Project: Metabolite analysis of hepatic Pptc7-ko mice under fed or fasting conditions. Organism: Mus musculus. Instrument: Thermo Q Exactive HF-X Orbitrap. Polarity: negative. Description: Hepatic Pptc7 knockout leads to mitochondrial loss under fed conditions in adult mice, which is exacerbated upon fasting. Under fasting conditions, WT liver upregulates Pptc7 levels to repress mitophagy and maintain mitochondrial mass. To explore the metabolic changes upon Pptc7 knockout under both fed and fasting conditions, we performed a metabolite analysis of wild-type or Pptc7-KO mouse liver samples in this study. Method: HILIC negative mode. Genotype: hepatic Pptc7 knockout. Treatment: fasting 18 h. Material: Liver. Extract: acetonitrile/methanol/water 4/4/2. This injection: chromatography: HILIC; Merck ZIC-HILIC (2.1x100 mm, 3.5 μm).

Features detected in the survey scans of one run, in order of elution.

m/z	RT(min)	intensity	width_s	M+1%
175.0240	8.00	1.3e6	5	-
158.8458	8.00	1.2e6	5	-
258.0552	8.00	1.2e6	3	-
132.8992	8.00	1.2e6	4	-
415.1971	8.00	1.2e6	3	-
137.8908	8.00	9.7e5	3	-
261.0546	8.00	8.8e5	3	-
256.0590	8.00	8.6e5	3	-
240.0986	8.00	7.2e5	3	-
168.8313	8.00	6.6e5	4	-
578.3462	8.00	3.7e6	4	31
215.0322	8.00	1.6e6	5	-
213.1127	8.00	9.4e5	4	-
94.9893	8.00	7.7e5	2	-
194.9550	8.00	7.4e5	8	-
179.9549	8.00	5.7e5	3	-
268.8007	8.00	5.5e5	4	-
190.0714	8.00	5.4e5	3	-
554.3022	8.01	2.7e6	3	36
118.9685	8.01	2.2e6	7	-
504.3094	8.01	1.7e6	4	23
90.0266	8.02	2.5e6	8	-
146.8658	8.03	1.4e6	6	-
168.9133	8.03	1.1e6	7	-
152.8827	8.03	6.5e5	7	-
178.9774	8.03	5.7e5	8	-
130.8883	8.04	3.2e6	6	12
128.8912	8.04	2.9e6	6	15
144.8687	8.04	1.4e6	6	-
170.9103	8.04	7.1e5	7	-
132.9533	8.05	1.5e6	6	-
108.9009	8.05	1.5e6	6	-
110.8979	8.05	1.0e6	6	-
144.0656	8.05	8.3e5	5	-
94.9894	8.06	2.5e6	4	-
96.9865	8.06	8.6e5	4	-
171.0767	8.06	8.4e5	5	-
160.9067	8.06	7.7e5	5	-
152.9357	8.06	6.8e5	8	19
602.3020	8.06	6.5e5	4	38
158.9089	8.07	3.3e6	6	-
578.3019	8.07	1.7e6	2	21
145.0497	8.07	7.5e5	4	-
187.0968	8.07	6.7e5	5	-
139.8960	8.07	6.7e5	6	-
602.3458	8.07	6.0e5	3	41
528.3091	8.07	5.8e5	2	26
286.9117	8.08	3.4e6	5	-
232.9242	8.08	2.9e6	5	-
209.9336	8.08	2.6e6	5	-
145.0609	8.08	2.3e6	4	7
117.0183	8.08	2.1e6	4	-
96.9210	8.08	2.0e6	6	-
288.9086	8.08	1.7e6	5	-
112.9214	8.08	1.6e6	6	-
211.9301	8.08	1.1e6	7	-
599.3202	8.08	8.3e5	3	36
116.0343	8.08	8.2e5	6	-
212.9276	8.08	7.3e5	5	-
194.9052	8.08	5.7e5	8	-
558.3334	8.08	4.5e6	3	27
136.8621	8.08	4.1e6	6	-
176.9802	8.08	1.0e6	9	14
151.0252	8.08	6.1e5	5	-
138.8592	8.08	5.9e5	6	-
150.8857	8.08	5.7e5	7	-
508.3406	8.09	3.8e6	3	30
145.0133	8.09	2.9e6	4	8
132.9533	8.09	2.7e6	3	-
191.0190	8.09	2.4e6	3	-
166.8349	8.09	1.8e6	3	-
556.3183	8.09	1.6e6	3	-
121.9430	8.09	1.5e6	13	-
134.0462	8.09	1.4e6	10	-
166.0171	8.09	1.1e6	4	-
119.9749	8.09	7.6e5	2	-
233.0296	8.09	6.7e5	16	-
99.9247	8.09	6.2e5	5	-
443.1918	8.09	6.0e5	2	-
147.0289	8.09	6.0e5	4	-
71.0127	8.10	5.0e6	3	-
84.9501	8.10	4.2e6	3	-
153.8676	8.10	3.9e6	3	-
135.8938	8.10	3.9e6	3	-
580.3617	8.10	3.8e6	3	32
155.8647	8.10	3.0e6	2	-
554.3022	8.10	2.5e6	2	25
135.9700	8.10	2.2e6	34	-
146.0812	8.10	2.2e6	2	-
228.0088	8.10	2.0e6	4	-
258.0554	8.10	2.0e6	2	-
258.0746	8.10	1.9e6	2	-
132.8992	8.10	1.8e6	3	-
256.0591	8.10	1.8e6	2	-
201.8013	8.10	1.6e6	2	-
506.3249	8.10	1.4e6	3	34
88.0393	8.10	1.4e6	11	-
335.1344	8.10	1.4e6	2	-
137.8909	8.10	1.4e6	3	-
261.0547	8.10	1.3e6	2	-
85.0284	8.10	1.2e6	3	-
226.7743	8.10	1.2e6	2	-
191.8574	8.10	1.2e6	2	-
189.8610	8.10	1.2e6	2	-
124.9870	8.10	1.1e6	6	-
269.2118	8.10	1.0e6	4	20
174.8387	8.10	9.8e5	3	-
159.0290	8.10	9.8e5	3	-
96.9687	8.10	9.7e5	3	-
137.9857	8.10	8.9e5	3	-
115.0390	8.10	8.3e5	11	-
227.2147	8.10	7.9e5	3	-
240.0984	8.10	7.4e5	2	-
415.1972	8.10	7.3e5	3	-
115.0026	8.10	7.2e5	5	-
217.8942	8.10	7.2e5	2	-
190.0350	8.10	6.8e5	8	-
193.8147	8.10	6.8e5	2	-
122.9747	8.10	6.1e5	3	-
154.8679	8.10	6.1e5	2	-
530.3017	8.11	4.1e6	5	26
235.9531	8.11	4.0e6	67	-
190.8585	8.11	3.6e6	2	-
281.0987	8.11	3.6e6	4	11
504.3094	8.11	2.8e6	3	29
192.8556	8.11	2.0e6	2	-
169.8334	8.11	1.9e6	3	-
120.0373	8.11	1.1e6	37	-
171.8305	8.11	1.0e6	3	-
187.8602	8.11	7.5e5	3	-
283.0779	8.11	6.7e5	4	-
271.2278	8.11	6.6e5	3	-
144.8654	8.11	6.4e5	2	-
568.3615	8.11	6.0e5	3	34
256.8215	8.11	5.6e5	3	-
130.9911	8.12	8.8e5	9	-
285.0935	8.12	5.7e5	3	-
292.9440	8.12	5.6e5	8	-
116.9275	8.13	9.1e5	14	-
619.2889	8.13	8.0e5	4	-
557.3208	8.14	1.6e6	4	-
537.3307	8.14	1.1e6	3	33
241.1805	8.14	7.8e5	3	-
171.0266	8.14	6.0e5	14	-
162.9815	8.14	5.5e5	46	-
636.3495	8.15	1.9e6	3	31
599.3201	8.15	1.7e6	2	24
552.3304	8.15	1.5e6	2	27
158.9382	8.15	1.4e6	17	-
140.9847	8.15	8.3e5	4	-
102.0186	8.15	8.3e5	13	-
130.0499	8.15	8.1e5	10	-
374.2446	8.15	7.1e5	24	21
540.3305	8.15	6.7e5	4	34
123.9010	8.15	1.7e6	8	-
155.8732	8.15	8.7e5	17	-
140.9862	8.16	7.8e5	10	-
201.1125	8.17	3.8e6	5	11
127.0008	8.17	1.1e6	2	-
141.0478	8.18	6.3e5	7	-
246.0744	8.19	3.0e6	6	11
140.9071	8.19	1.1e6	8	-
141.1233	8.19	8.7e5	6	-
290.9448	8.19	7.2e5	14	-
146.8489	8.19	5.8e5	6	-
147.0441	8.20	1.3e6	7	11
249.0489	8.20	6.5e5	6	-
98.9480	8.21	1.2e6	15	-
130.0500	8.22	1.2e6	6	-
116.0244	8.23	2.3e6	17	-
141.0460	8.23	7.0e5	15	-
197.9625	8.23	5.4e5	42	-
124.0005	8.24	1.1e6	62	-
134.0461	8.24	9.5e5	37	-
80.9641	8.27	2.0e6	4	-
110.9747	8.27	8.6e5	3	-
126.9040	8.28	6.7e5	16	-
524.2989	8.28	6.3e5	5	26
140.9845	8.31	6.7e5	6	-
123.9010	8.34	1.5e6	11	-
115.0754	8.34	8.3e5	4	-
141.1231	8.35	1.1e6	7	-
140.9072	8.36	1.5e6	6	-
120.0372	8.36	1.1e6	10	-
146.8494	8.36	7.6e5	10	-
160.0606	8.37	6.0e5	7	-
359.1497	8.37	5.9e5	5	-
208.9340	8.38	2.8e6	8	-
226.0747	8.38	2.1e6	5	5
283.1636	8.38	1.7e6	4	15
215.0643	8.38	1.3e6	7	8
272.0988	8.38	1.3e6	5	17
130.9562	8.38	9.7e5	5	-
286.9116	8.38	8.6e5	8	-
288.0763	8.39	2.3e6	6	9
187.0968	8.39	1.9e6	4	12
210.9309	8.39	1.1e6	7	-
188.0452	8.39	9.8e5	5	-
131.0837	8.39	7.8e5	5	-
304.0522	8.39	7.8e5	4	-
